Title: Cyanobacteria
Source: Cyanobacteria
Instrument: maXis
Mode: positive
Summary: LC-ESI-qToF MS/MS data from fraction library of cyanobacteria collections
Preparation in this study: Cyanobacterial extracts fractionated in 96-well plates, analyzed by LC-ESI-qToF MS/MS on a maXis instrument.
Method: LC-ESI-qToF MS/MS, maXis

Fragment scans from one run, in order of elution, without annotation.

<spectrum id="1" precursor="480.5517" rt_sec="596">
<productMz>165.1628 166.0516 204.0948 243.9401 268.1437 311.2548 324.8127 369.7957 373.6869 405.3806 423.2740 439.1303 441.1310 441.2945 450.2535 461.1470 477.3249 477.3925 478.3900 478.5409 478.7629 480.5492</productMz>
<I>4 5 6 4 5 4 5 5 4 7 5 7 7 4 5 5 5 32 25 4 4 100</I>
</spectrum>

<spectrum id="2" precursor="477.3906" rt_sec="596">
<productMz>197.0595 199.1492 226.9416 259.1342 288.0313 292.2010 352.8031 379.3485 417.1867 440.1330 445.7754 447.2473 458.3560 459.3792 471.0167 474.3096 474.4960 475.0974 475.3237 475.3397 475.4640 477.3911</productMz>
<I>14 12 10 11 10 10 12 11 10 10 11 14 11 12 10 11 10 10 13 20 9 100</I>
</spectrum>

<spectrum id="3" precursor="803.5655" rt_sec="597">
<productMz>177.9393 184.8874 215.0572 226.9513 242.9183 311.2617 317.2068 362.9287 430.9128 448.9071 466.5392 494.5679 505.3426 521.3094 523.3221 571.3957 627.4572 628.4497 664.9233 666.7671 756.5759 803.5645</productMz>
<I>7 7 6 9 6 6 6 13 15 6 6 6 6 18 14 6 17 7 6 6 7 100</I>
</spectrum>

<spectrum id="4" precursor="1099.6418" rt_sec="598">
<productMz>226.9509 285.1034 305.1714 319.1485 401.2237 447.9040 554.5795 556.8597 558.0204 615.5493 620.8293 623.3015 819.4030 820.4231 848.4066 850.7561 859.4745 883.2093 968.5540 1054.7292 1081.1094 1099.6394</productMz>
<I>11 12 10 10 10 13 10 10 10 12 10 10 13 12 10 10 11 11 11 13 11 100</I>
</spectrum>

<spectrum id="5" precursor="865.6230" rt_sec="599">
<productMz>160.9792 190.9164 226.9509 258.0743 275.0475 319.1481 382.9187 430.9026 493.2588 530.2539 553.4872 554.5038 569.6312 592.8209 751.6122 780.8989 794.7979 796.7758 800.8187 803.5634 825.4780 865.6210</productMz>
<I>5 5 19 5 5 5 5 9 6 5 5 5 6 6 5 5 6 5 5 6 5 100</I>
</spectrum>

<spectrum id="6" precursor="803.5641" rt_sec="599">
<productMz>226.9493 337.2820 389.2109 430.9155 466.5501 481.2680 481.5620 491.3820 493.2942 497.3016 509.2832 521.3090 522.3001 523.3266 525.3112 527.2719 574.7969 627.4476 742.4841 757.8016 801.6131 803.5627</productMz>
<I>11 7 9 9 7 7 8 7 8 9 7 22 9 7 9 7 7 7 7 8 8 100</I>
</spectrum>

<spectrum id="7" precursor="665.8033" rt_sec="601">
<productMz>141.1247 158.9601 175.1253 226.9498 233.1778 306.1729 407.2371 419.3551 430.9139 440.1448 441.2975 457.8436 498.3681 553.3135 601.3208 602.8298 661.4058 662.7499 662.8604 663.4488 663.5029 663.7549</productMz>
<I>39 38 32 100 36 35 61 39 35 37 40 38 42 33 38 40 34 51 43 38 44 60</I>
</spectrum>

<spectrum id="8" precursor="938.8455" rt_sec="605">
<productMz>84.9288 158.9579 172.1175 226.9507 257.9626 273.1793 362.9276 437.1270 466.5320 466.7924 467.5365 495.2962 589.2546 593.3829 600.8434 701.8658 717.4803 803.5592 858.6688 884.9009 908.6578 938.8552</productMz>
<I>4 4 5 9 6 5 5 5 100 5 28 11 5 5 5 5 5 12 5 6 5 10</I>
</spectrum>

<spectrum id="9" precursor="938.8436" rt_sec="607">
<productMz>133.0995 158.9705 159.9633 226.9491 430.9037 466.5327 467.5385 467.6920 468.5414 523.3248 553.2070 570.8534 579.8811 634.8928 659.3563 717.1823 737.8445 803.5646 804.5435 805.0664 821.8404 935.7060</productMz>
<I>8 12 8 17 10 100 42 9 7 8 7 9 8 8 8 8 7 12 10 7 9 8</I>
</spectrum>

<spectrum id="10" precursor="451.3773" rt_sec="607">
<productMz>238.2292 278.1096 316.2430 368.9158 380.3326 397.7627 412.8885 413.2640 417.3979 449.2517 451.3755</productMz>
<I>6 6 6 7 5 6 6 27 6 8 100</I>
</spectrum>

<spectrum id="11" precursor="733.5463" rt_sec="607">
<productMz>175.9536 184.8847 226.9510 242.8904 284.8245 292.2996 364.8900 377.3430 420.1267 430.9158 495.3084 530.8597 533.7756 555.5145 569.3659 633.4993 663.4614 668.4538 675.4394 686.9557 731.4358 733.5413</productMz>
<I>4 5 8 5 5 5 5 4 5 6 5 4 5 4 4 4 5 6 5 5 4 100</I>
</spectrum>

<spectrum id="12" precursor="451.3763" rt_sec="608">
<productMz>158.9606 219.9267 252.8705 265.2509 295.7432 299.0038 323.2829 355.8640 357.7438 390.7248 397.2566 397.7828 402.8441 413.2641 414.2811 417.7357 419.2667 427.0291 449.1899 449.2195 449.2973 451.3763</productMz>
<I>2 2 2 2 3 2 2 2 2 3 2 3 2 2 2 2 2 2 2 2 4 100</I>
</spectrum>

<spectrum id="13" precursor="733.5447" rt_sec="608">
<productMz>158.9731 174.9414 195.0058 224.1290 226.9466 239.2380 252.8546 263.1157 362.9337 423.4789 430.9190 431.9163 463.2223 479.3860 498.9251 536.7645 619.4073 664.4465 665.4576 719.6688 730.3224 733.5452</productMz>
<I>3 3 3 3 8 3 3 4 5 4 6 3 3 3 4 3 3 4 3 3 3 100</I>
</spectrum>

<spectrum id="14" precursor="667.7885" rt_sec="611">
<productMz>273.1821 325.8891 346.7830 362.9329 380.1735 388.3156 415.1918 430.9057 438.2954 450.8647 488.3638 555.3141 602.4339 632.4112 641.5029 664.4371 664.9319 665.4510 665.8083 666.1488 666.2361 667.7901</productMz>
<I>11 11 8 10 9 8 8 9 9 12 9 10 10 9 8 9 11 10 12 9 9 100</I>
</spectrum>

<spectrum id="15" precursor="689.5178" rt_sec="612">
<productMz>158.9627 226.9467 252.8857 263.1216 303.0744 315.8709 380.3484 384.3921 399.6974 401.8690 418.9437 420.8874 593.3823 666.3239 667.4529 667.7913 668.1153 668.4495 686.5215 686.8032 687.1332 689.5172</productMz>
<I>7 5 5 5 5 6 6 5 5 6 6 5 5 7 6 10 5 11 5 6 13 100</I>
</spectrum>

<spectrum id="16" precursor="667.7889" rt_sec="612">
<productMz>93.0699 133.0900 172.0076 226.9466 249.1270 267.1727 287.1834 305.8666 325.2206 331.2929 430.9103 462.8485 467.3167 540.3242 624.2496 647.8454 652.4229 660.1270 661.4316 665.4251 666.1081 667.7851</productMz>
<I>7 7 7 18 7 8 9 10 8 8 13 6 7 7 7 8 8 7 8 7 9 100</I>
</spectrum>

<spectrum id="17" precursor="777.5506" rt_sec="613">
<productMz>101.0227 226.9502 239.2346 242.9213 293.6962 313.2740 314.2710 337.2710 362.9231 492.0354 495.2818 497.3069 498.3116 498.8845 521.3073 522.3069 523.3173 524.3175 587.4686 605.4725 641.9529 777.5496</productMz>
<I>2 8 2 2 2 2 3 3 2 2 2 13 5 2 7 5 2 2 2 2 2 100</I>
</spectrum>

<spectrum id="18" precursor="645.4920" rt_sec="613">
<productMz>152.0486 158.9634 226.9490 233.1690 262.1930 273.1826 305.8844 362.9193 378.2519 441.8838 446.8807 493.3829 542.3948 548.8057 604.9682 630.3919 642.4213 642.6137 643.2849 643.4070 643.5323 645.4888</productMz>
<I>7 6 5 5 5 6 6 7 4 4 4 5 5 4 4 5 3 4 4 4 4 100</I>
</spectrum>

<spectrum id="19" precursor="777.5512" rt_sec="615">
<productMz>145.0543 158.9655 185.0417 226.9517 243.0841 313.2715 322.2887 337.2706 339.3010 362.9195 444.8974 466.5248 497.3100 498.3123 499.3188 521.3063 523.3127 763.4895 774.6572 775.3036 775.8923 777.5482</productMz>
<I>2 2 1 4 2 2 2 3 1 2 1 1 6 5 1 6 2 2 2 2 2 100</I>
</spectrum>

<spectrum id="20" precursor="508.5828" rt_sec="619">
<productMz>99.0798 158.9679 171.1137 184.8846 220.9400 226.9529 230.0393 256.2010 288.9234 316.1367 361.7751 379.9065 382.4595 439.1482 444.8802 466.3626 489.4385 494.7366 505.4192 506.5580 506.5920 508.5822</productMz>
<I>6 7 7 7 8 20 7 8 7 8 7 6 8 11 6 6 8 8 7 8 15 100</I>
</spectrum>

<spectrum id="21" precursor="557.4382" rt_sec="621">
<productMz>148.9479 175.1494 226.9496 230.9256 257.0685 257.1993 264.1045 288.9127 309.2039 336.9256 352.9058 418.9975 503.4831 524.8375 536.3307 553.8766 554.5071 555.3949 555.5029 555.5826 555.8483 557.4402</productMz>
<I>7 7 13 7 7 8 7 8 7 7 11 7 7 9 7 7 37 8 11 10 7 100</I>
</spectrum>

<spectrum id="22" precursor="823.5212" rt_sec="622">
<productMz>226.9506 247.1350 317.2129 449.2821 481.5438 482.4413 483.2830 511.2892 525.2911 597.3450 609.4024 683.3984 726.4281 735.4295 753.5402 754.5508 757.5346 807.5042 819.5840 820.5513 821.6100 823.5185</productMz>
<I>23 10 10 7 7 7 9 10 9 12 9 7 9 27 21 11 7 7 11 10 13 100</I>
</spectrum>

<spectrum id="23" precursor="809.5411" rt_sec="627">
<productMz>226.9501 316.1116 362.9317 373.1071 385.1830 430.9133 483.2931 497.3049 498.3133 553.2949 569.3283 570.3240 639.4056 640.4080 717.0747 721.4557 722.4525 789.5238 805.5473 806.5231 807.5350 809.5352</productMz>
<I>21 8 7 7 8 6 6 13 6 6 8 6 10 8 7 13 17 7 6 8 18 100</I>
</spectrum>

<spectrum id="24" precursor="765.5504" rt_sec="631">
<productMz>90.9774 107.9678 218.9270 226.9501 239.2410 313.2777 362.9232 430.9102 484.2959 497.3079 498.3075 498.9012 499.3138 509.3090 510.3191 522.5909 566.8892 702.8542 762.6033 763.5082 763.6681 765.5488</productMz>
<I>3 2 3 10 4 5 4 4 4 11 6 3 3 11 3 4 4 3 4 3 4 100</I>
</spectrum>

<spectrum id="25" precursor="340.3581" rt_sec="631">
<productMz>190.9055 195.2195 256.7556 270.8716 279.1626 303.3069 338.1903 338.3467 340.3560</productMz>
<I>7 4 6 5 6 5 4 6 100</I>
</spectrum>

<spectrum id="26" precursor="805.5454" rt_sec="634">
<productMz>109.1021 121.1005 127.0415 146.1071 158.9578 195.0001 226.9522 339.2861 362.9212 430.9099 466.5342 484.7870 488.2996 525.3058 526.3057 566.8813 569.3565 681.4244 759.5350 789.5000 803.5638 805.5403</productMz>
<I>11 17 10 11 10 10 19 10 19 10 13 9 9 16 9 12 13 12 10 13 59 100</I>
</spectrum>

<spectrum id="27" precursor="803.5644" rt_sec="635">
<productMz>158.9643 159.9634 226.9467 265.2542 284.8482 340.2917 362.9269 464.3239 466.5568 480.5650 503.3406 521.3056 523.3253 524.5963 525.3046 530.8556 623.5007 691.4133 705.4466 801.5447 801.5815 803.5632</productMz>
<I>24 11 49 12 11 12 24 12 12 12 11 28 12 12 25 14 12 12 12 13 20 100</I>
</spectrum>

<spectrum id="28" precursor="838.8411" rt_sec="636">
<productMz>158.9657 175.1232 218.9303 226.9517 353.8545 362.9222 364.8827 430.9113 498.8878 554.3503 566.8887 613.4726 634.8746 658.5256 702.8680 721.8116 766.5543 767.5637 770.6063 770.8644 772.8954 777.5435</productMz>
<I>8 9 9 100 9 18 9 21 15 10 16 12 14 10 20 8 12 10 9 16 9 15</I>
</spectrum>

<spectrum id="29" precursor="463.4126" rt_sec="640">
<productMz>103.8753 158.9586 177.1223 226.9492 228.9154 242.2856 265.2504 322.3561 334.1144 362.9228 370.6721 379.8597 392.7843 461.3886 463.4090</productMz>
<I>27 35 29 69 29 26 29 26 25 26 26 23 25 28 100</I>
</spectrum>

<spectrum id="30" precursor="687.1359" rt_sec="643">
<productMz>158.1236 200.9467 247.1587 247.8319 346.9397 362.9442 383.2583 389.2783 409.2610 440.3084 495.3173 550.7261 554.3595 587.5801 632.9888 675.6984 680.1498 680.8196 683.5377 685.1533 685.4363 687.1342</productMz>
<I>5 4 4 4 4 4 5 5 4 5 4 4 4 4 5 5 5 5 5 4 23 100</I>
</spectrum>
